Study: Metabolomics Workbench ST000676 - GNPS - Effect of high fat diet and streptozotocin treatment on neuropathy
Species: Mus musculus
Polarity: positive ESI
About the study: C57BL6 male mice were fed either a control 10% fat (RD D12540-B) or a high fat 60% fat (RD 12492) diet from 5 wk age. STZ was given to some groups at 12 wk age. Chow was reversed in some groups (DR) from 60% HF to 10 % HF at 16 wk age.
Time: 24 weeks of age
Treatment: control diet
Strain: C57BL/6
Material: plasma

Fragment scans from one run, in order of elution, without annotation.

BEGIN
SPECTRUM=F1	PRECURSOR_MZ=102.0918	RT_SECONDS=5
m/z  RA
60.0457  1000
60.0820  243
102.0894  807
END

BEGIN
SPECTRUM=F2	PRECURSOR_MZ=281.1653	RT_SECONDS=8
m/z  RA
121.0260  51
122.0296  50
149.0222  583
150.0250  870
151.0271  1000
206.0858  75
207.0892  201
281.1635  271
END

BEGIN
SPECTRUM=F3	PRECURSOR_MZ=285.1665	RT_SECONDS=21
m/z  RA
100.0383  26
116.9577  16
142.0846  53
155.0287  168
155.0825  18
173.0417  28
177.0391  20
179.0407  20
184.0932  22
201.1186  42
229.1009  111
243.1101  20
243.1281  24
249.1393  20
267.1898  31
268.1115  39
268.1580  45
285.1623  1000
END

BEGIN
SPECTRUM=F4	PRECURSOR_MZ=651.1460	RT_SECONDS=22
m/z  RA
244.9521  72
260.9262  55
268.9966  103
322.9631  49
344.9816  67
393.0975  71
427.0194  50
451.0575  86
475.1017  56
486.9568  67
500.9858  48
509.0091  109
569.3138  101
591.0186  278
591.1892  55
615.1741  186
633.2478  67
651.1454  1000
END

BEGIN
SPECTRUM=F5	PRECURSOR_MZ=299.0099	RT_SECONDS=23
m/z  RA
135.0017  1000
186.9953  36
217.0022  82
217.0806  155
299.0080  572
END

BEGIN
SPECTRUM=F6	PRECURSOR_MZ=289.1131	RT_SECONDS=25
m/z  RA
62.0005  12
105.0031  337
172.0898  10
207.0127  15
207.1023  11
229.0819  13
236.1771  10
245.1232  10
248.0643  13
248.1374  45
254.1817  13
289.1098  1000
END

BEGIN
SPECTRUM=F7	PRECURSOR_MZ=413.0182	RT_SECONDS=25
m/z  RA
104.9914  174
150.9763  95
166.9526  99
167.0076  330
186.9945  334
233.0557  61
249.0107  274
249.1066  61
269.0002  377
270.9132  58
301.1406  175
314.9875  131
330.9583  211
331.0141  1000
331.1089  87
353.0262  82
353.1071  61
413.0155  521
END

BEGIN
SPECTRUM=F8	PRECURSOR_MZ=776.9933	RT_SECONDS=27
m/z  RA
284.9712  642
409.1570  1000
425.1274  312
426.1602  255
433.0014  267
448.9734  349
469.1693  327
498.1617  409
551.2212  301
612.9730  385
635.1281  288
657.0104  282
657.1592  352
698.8739  436
716.9116  662
716.9854  711
717.0525  521
717.1630  662
END

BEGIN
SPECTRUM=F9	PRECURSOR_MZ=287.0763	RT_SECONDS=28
m/z  RA
78.9565  67
122.0664  43
122.9643  89
136.9355  37
144.9277  42
201.0847  210
203.1369  46
204.9665  79
205.0470  43
205.0787  60
234.1542  107
242.9634  210
244.0902  52
245.1509  35
252.1966  38
269.1169  59
269.1582  40
287.0763  1000
END

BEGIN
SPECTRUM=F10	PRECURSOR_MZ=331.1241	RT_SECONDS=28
m/z  RA
104.9917  940
271.1031  1000
331.1247  535
END

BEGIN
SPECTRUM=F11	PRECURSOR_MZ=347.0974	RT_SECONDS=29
m/z  RA
120.9657  1000
287.0771  918
329.2110  31
347.0976  737
END

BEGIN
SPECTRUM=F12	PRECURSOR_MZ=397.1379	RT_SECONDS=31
m/z  RA
59.0609  73
119.0877  189
242.1085  88
293.0846  1000
303.1168  148
315.0893  145
315.1332  110
315.1534  94
315.2132  50
329.9474  135
335.0710  52
335.0890  52
335.1233  71
337.1525  65
337.2380  104
379.1943  124
379.2573  69
380.2595  228
END

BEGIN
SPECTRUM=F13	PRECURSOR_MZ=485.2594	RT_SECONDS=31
m/z  RA
99.0917  36
259.0566  62
259.0674  31
259.0905  99
259.1265  1000
381.0637  53
409.1619  252
410.1628  32
411.1588  30
423.0261  57
423.0637  49
425.1379  920
427.1378  350
441.0580  38
485.2578  360
END

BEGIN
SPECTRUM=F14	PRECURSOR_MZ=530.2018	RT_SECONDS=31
m/z  RA
144.1161  33
249.1266  34
303.1360  106
304.0706  1000
304.1381  110
341.1178  62
409.1656  33
410.1667  59
415.2463  34
512.1820  35
513.3661  43
530.1955  295
END

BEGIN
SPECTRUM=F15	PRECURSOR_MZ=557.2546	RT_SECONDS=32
m/z  RA
104.9919  235
143.1171  35
271.1006  511
331.0666  60
331.1241  1000
331.1826  118
437.1905  70
497.2346  180
557.2628  141
END

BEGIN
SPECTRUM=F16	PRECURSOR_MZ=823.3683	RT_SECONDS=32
m/z  RA
409.1628  469
437.1939  1000
823.3681  246
END

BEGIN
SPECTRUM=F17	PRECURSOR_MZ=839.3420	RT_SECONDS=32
m/z  RA
425.1367  476
453.1678  1000
839.3429  128
END

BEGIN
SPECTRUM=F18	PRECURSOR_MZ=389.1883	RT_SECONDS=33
m/z  RA
105.0702  233
106.0731  189
107.0746  18
121.0639  42
122.0683  25
162.9989  28
269.1228  34
307.0862  34
329.1032  35
348.0891  110
348.1091  31
353.2508  41
371.0428  42
371.1902  33
371.2440  19
372.1866  21
372.3309  70
389.1866  1000
END

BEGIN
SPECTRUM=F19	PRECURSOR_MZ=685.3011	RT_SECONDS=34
m/z  RA
437.1932  1000
438.2012  33
453.1621  31
459.1796  141
685.3090  441
END

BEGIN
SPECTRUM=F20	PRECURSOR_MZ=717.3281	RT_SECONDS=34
m/z  RA
437.1925  1000
438.1956  283
439.2014  282
453.1679  155
717.3353  202
END

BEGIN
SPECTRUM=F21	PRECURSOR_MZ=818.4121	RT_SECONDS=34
m/z  RA
119.0850  105
281.1378  67
387.1800  325
404.2064  200
415.2114  1000
432.2379  538
818.4130  253
END

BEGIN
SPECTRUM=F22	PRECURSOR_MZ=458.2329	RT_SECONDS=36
m/z  RA
119.0844  368
135.0848  40
423.2381  52
441.2086  1000
458.2340  320
END

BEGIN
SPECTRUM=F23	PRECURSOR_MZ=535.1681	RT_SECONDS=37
m/z  RA
206.9954  31
431.1478  44
437.2011  48
453.1659  1000
475.1708  36
535.1641  364
END

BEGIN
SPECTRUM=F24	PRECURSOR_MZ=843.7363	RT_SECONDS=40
m/z  RA
119.0863  236
413.2029  216
415.2094  1000
416.2201  246
428.2158  132
428.2831  147
429.2273  242
429.2876  250
430.2182  132
432.2394  759
433.2509  155
437.1793  200
437.1983  233
453.1771  920
455.1745  151
456.1869  303
457.1858  197
826.4398  204
END

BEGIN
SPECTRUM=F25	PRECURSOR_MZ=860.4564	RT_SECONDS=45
m/z  RA
119.0858  98
133.1002  39
281.1387  45
295.1533  38
415.2095  618
429.2267  1000
432.2386  352
437.1942  37
445.2458  82
446.2524  852
473.2678  99
474.2718  172
END

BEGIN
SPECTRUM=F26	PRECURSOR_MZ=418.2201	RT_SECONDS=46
m/z  RA
107.0855  17
119.0851  404
120.0885  357
121.0915  96
122.0952  18
133.0641  48
135.0788  65
136.0824  53
137.0851  28
191.1081  13
249.1101  35
267.1213  35
283.1407  18
284.1441  16
400.2154  20
401.1867  12
401.2322  15
418.2202  1000
END

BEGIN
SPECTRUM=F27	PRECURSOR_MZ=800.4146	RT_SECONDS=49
m/z  RA
119.0851  82
281.1377  53
313.1214  78
369.1830  481
386.2086  296
415.2125  1000
432.2379  309
800.4167  337
END

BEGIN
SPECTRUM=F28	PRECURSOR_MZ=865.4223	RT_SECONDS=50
m/z  RA
437.1920  208
451.2103  1000
453.1673  41
865.4169  425
END

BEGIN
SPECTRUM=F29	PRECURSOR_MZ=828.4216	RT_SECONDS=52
m/z  RA
119.0852  121
263.1277  165
397.2013  877
414.2277  1000
415.2114  246
432.2374  123
437.1934  31
438.1952  33
END

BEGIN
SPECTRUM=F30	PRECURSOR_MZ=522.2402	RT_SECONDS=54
m/z  RA
260.9918  42
337.0230  89
385.1650  38
393.0865  346
437.1950  61
449.1499  1000
460.1806  75
505.2210  188
522.2420  275
END

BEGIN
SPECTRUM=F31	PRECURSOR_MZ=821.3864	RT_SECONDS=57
m/z  RA
407.1833  965
437.1932  1000
453.1686  31
821.3842  624
END

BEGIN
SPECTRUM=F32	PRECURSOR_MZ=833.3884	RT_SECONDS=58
m/z  RA
419.1824  1000
435.1709  30
437.1940  434
833.3872  455
END

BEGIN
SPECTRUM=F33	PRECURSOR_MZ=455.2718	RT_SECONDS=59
m/z  RA
59.0621  1000
END

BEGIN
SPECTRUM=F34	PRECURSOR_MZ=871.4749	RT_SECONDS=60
m/z  RA
119.0822  89
261.1134  166
263.1248  186
264.1331  69
397.2052  169
398.2075  146
414.2299  149
415.2199  127
439.2515  314
440.2527  233
457.2552  84
457.2755  58
473.2641  325
474.2831  304
475.2845  325
616.1853  68
809.0831  72
871.4796  1000
END

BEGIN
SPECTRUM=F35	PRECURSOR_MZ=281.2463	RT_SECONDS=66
m/z  RA
57.0725  46
71.0897  37
119.0848  37
121.0268  45
122.0331  55
123.1148  39
133.0639  32
135.0813  69
137.1331  35
149.0223  549
150.0250  720
151.0276  1000
205.0866  53
206.0846  62
207.0886  165
245.2293  57
263.2391  128
281.2486  443
END

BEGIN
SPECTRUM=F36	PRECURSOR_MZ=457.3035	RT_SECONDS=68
m/z  RA
59.0626  185
60.0642  18
89.1143  12
119.0837  25
135.0797  24
156.1391  36
157.1442  15
161.1311  104
180.9814  20
198.9806  18
337.1996  38
397.2356  16
399.2439  67
399.2662  18
399.3322  16
440.2857  15
440.3576  31
457.2978  1000
END

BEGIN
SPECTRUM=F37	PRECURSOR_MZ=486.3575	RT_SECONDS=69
m/z  RA
88.1120  292
119.0833  39
133.0655  27
169.0846  12
173.1314  23
283.1832  18
325.3368  17
337.1661  13
399.2556  98
433.3476  29
441.2380  35
451.2498  35
451.3700  35
469.2264  10
469.2557  102
469.3587  15
469.3729  48
486.3590  1000
END

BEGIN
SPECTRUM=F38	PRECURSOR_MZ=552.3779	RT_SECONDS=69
m/z  RA
184.0719  127
476.3131  59
494.3240  1000
552.3715  169
END

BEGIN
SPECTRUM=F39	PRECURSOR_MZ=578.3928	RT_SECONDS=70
m/z  RA
184.0721  369
502.3308  37
520.3384  1000
578.3903  197
END

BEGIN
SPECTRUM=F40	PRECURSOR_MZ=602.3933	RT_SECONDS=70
m/z  RA
184.0724  259
526.3280  44
544.3395  1000
602.3921  178
END

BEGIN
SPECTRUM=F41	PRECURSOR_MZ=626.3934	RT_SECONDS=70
m/z  RA
184.0723  151
550.3282  65
568.3395  1000
626.3926  149
END

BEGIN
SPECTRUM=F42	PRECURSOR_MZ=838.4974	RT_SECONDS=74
m/z  RA
424.3356  141
424.3522  129
483.2473  157
507.2421  264
508.2588  147
520.3393  92
531.2462  234
532.2430  88
542.3196  588
543.3286  255
544.3474  62
566.3215  859
567.3246  363
568.3298  173
590.3190  750
591.3240  370
821.9236  54
838.4912  1000
END

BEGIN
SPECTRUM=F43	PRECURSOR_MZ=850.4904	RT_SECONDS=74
m/z  RA
104.1073  62
483.2471  192
507.2482  210
508.2825  77
531.2325  135
531.2528  179
532.2435  169
532.2651  69
542.3167  340
543.3258  251
566.3201  832
567.3033  77
567.3375  179
590.3159  939
590.3462  223
591.3224  587
833.5691  87
850.4835  1000
END

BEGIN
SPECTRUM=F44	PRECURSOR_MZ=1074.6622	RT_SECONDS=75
m/z  RA
184.0719  11
483.2384  10
520.3406  73
521.3436  19
542.3270  72
543.3239  28
544.3420  35
566.3224  36
568.3372  23
590.3174  15
1039.6742  159
1040.6843  11
1061.6532  170
1062.6542  75
1063.6663  160
1064.6615  20
1064.6957  14
1074.6537  1000
END

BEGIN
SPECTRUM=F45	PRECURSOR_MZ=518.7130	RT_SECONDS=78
m/z  RA
104.1073  213
184.0705  1000
363.2888  64
381.2976  57
415.1979  69
421.3529  292
438.3792  209
455.1836  113
457.2122  86
457.2272  52
459.2271  74
459.2468  221
494.3214  161
500.3068  313
501.2781  119
502.3400  162
516.2985  91
516.3138  273
END

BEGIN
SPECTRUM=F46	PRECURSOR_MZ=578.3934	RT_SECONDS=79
m/z  RA
184.0728  141
502.3293  72
520.3398  1000
578.3939  144
END

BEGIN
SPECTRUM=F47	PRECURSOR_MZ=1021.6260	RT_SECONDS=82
m/z  RA
496.3411  55
520.3406  1000
544.3409  141
1021.6277  661
END

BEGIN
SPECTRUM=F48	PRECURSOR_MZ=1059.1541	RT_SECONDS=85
m/z  RA
104.1059  7
518.3245  6
520.3350  20
542.3190  11
542.3453  5
543.3298  7
558.3092  5
798.9850  5
799.4749  11
974.5203  7
998.5535  12
1055.7473  8
1055.8009  6
1059.1481  1000
END

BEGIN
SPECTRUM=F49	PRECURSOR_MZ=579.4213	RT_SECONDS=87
m/z  RA
184.0721  84
301.1413  126
503.3328  55
520.3365  130
521.3444  1000
END

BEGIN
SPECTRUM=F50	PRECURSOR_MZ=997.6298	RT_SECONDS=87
m/z  RA
184.0755  45
496.3406  559
502.3395  39
520.3420  706
542.3270  29
997.6282  1000
END

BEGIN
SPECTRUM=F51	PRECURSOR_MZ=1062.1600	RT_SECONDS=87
m/z  RA
104.1068  61
459.2491  53
483.2481  359
484.2555  72
507.2426  58
518.3254  241
519.3208  53
520.3336  63
521.3431  59
542.3229  1000
543.3260  455
566.3180  134
567.3193  68
568.3331  69
616.1597  45
1002.5342  37
1037.6534  155
1062.1470  733
END

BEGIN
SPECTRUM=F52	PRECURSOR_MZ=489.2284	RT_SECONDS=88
m/z  RA
59.0619  208
105.0677  80
119.0869  59
135.0817  20
229.0909  22
241.0975  31
256.1215  23
283.1109  50
284.1175  14
392.3257  17
392.3503  90
409.3852  35
415.1925  23
416.2129  110
429.2110  24
472.2497  25
472.2820  113
489.2317  1000
END

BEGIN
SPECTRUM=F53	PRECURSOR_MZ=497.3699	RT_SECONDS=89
m/z  RA
86.0972  32
104.1072  81
124.9994  58
184.0730  1000
185.0759  404
314.2766  36
479.3337  296
495.7645  32
END

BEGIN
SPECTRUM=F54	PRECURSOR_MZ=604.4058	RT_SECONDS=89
m/z  RA
184.0729  151
528.3461  48
546.3565  1000
604.4082  172
END

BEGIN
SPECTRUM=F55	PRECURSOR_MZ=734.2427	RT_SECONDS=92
m/z  RA
518.3188  31
549.3366  46
616.1765  1000
674.2288  257
END

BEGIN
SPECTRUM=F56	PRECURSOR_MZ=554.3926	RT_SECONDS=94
m/z  RA
104.1074  32
184.0729  147
478.3302  90
496.3399  1000
554.3941  146
END

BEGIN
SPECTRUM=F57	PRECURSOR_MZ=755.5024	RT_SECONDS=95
m/z  RA
184.0732  64
459.2485  134
460.2524  48
478.3323  42
496.3363  759
497.3410  383
518.3218  1000
519.3243  492
755.4950  176
END

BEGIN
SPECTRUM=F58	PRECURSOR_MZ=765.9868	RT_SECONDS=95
m/z  RA
459.2459  192
518.3231  1000
519.3261  43
765.9882  246
END

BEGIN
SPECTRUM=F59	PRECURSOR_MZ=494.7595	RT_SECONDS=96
m/z  RA
104.1049  161
183.0439  71
184.0733  1000
228.9994  104
229.0078  80
431.1858  110
435.1608  220
435.1778  92
464.2595  114
464.2702  68
473.2787  69
477.2036  154
477.2242  161
477.3344  154
478.2298  69
478.3125  115
478.3430  115
492.7500  94
END

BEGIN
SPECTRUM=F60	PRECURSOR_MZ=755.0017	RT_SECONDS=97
m/z  RA
184.0723  41
459.2475  139
478.3290  45
496.3398  694
518.3221  1000
519.3267  37
754.9941  139
END

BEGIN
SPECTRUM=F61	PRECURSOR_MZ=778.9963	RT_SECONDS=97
m/z  RA
459.2467  188
485.2603  87
518.3196  1000
544.3364  354
778.9948  390
END

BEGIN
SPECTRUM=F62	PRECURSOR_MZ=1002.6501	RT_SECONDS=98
m/z  RA
496.3400  222
518.3193  140
991.6733  1000
992.6741  77
1002.6591  846
END

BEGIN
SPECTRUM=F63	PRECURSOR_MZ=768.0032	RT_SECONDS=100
m/z  RA
184.0723  92
459.2471  161
485.2639  67
496.3400  613
518.3210  1000
519.3272  64
522.3566  306
544.3378  338
768.0013  218
END

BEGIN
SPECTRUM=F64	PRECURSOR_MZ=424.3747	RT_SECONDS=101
m/z  RA
89.0612  134
133.0860  218
177.1124  52
195.1220  34
239.1493  1000
407.3358  518
END

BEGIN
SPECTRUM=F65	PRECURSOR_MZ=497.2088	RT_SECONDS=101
m/z  RA
86.0976  70
104.1076  307
105.1107  130
125.0003  113
166.0623  45
184.0731  1000
185.0763  510
258.1112  51
313.2747  55
314.2781  141
420.2598  64
478.3282  49
479.3335  950
END

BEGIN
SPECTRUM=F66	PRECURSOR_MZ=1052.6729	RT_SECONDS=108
m/z  RA
485.2665  37
518.3214  67
522.3536  81
523.3531  47
544.3362  299
545.3270  13
545.3497  12
1039.6722  365
1040.6737  14
1043.6903  22
1049.3053  13
1052.6832  1000
END

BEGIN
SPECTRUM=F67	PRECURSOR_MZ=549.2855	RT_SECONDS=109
m/z  RA
59.0621  98
104.1064  45
184.0729  1000
185.0747  242
437.1911  36
504.3497  52
505.3471  70
531.3626  139
549.2913  926
END

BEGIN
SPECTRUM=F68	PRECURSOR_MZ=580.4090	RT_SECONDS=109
m/z  RA
184.0728  119
504.3467  90
522.3553  1000
580.4084  142
END

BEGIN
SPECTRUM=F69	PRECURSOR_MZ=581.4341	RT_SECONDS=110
m/z  RA
184.0730  82
505.3495  61
522.3547  134
523.3596  1000
END

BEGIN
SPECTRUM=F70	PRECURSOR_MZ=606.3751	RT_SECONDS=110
m/z  RA
184.0718  300
490.3029  19
523.3655  20
530.3626  37
548.3751  501
606.3752  1000
END

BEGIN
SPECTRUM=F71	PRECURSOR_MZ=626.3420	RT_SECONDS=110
m/z  RA
104.1069  35
463.2181  223
485.2636  332
544.3360  1000
566.3189  117
626.3372  867
END

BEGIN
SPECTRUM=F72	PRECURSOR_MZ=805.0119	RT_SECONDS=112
m/z  RA
485.2636  186
544.3377  1000
545.3406  37
658.2307  38
805.0137  317
END

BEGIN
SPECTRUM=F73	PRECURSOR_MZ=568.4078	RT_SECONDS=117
m/z  RA
184.0729  117
492.3471  64
510.3577  1000
568.4097  136
END

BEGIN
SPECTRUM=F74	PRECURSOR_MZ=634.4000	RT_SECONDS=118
m/z  RA
184.0720  156
499.1496  72
537.4370  28
554.4570  17
556.1559  17
558.1725  15
561.1512  20
572.1827  83
572.2130  27
616.1754  47
617.1859  461
617.4067  17
634.4081  1000
END
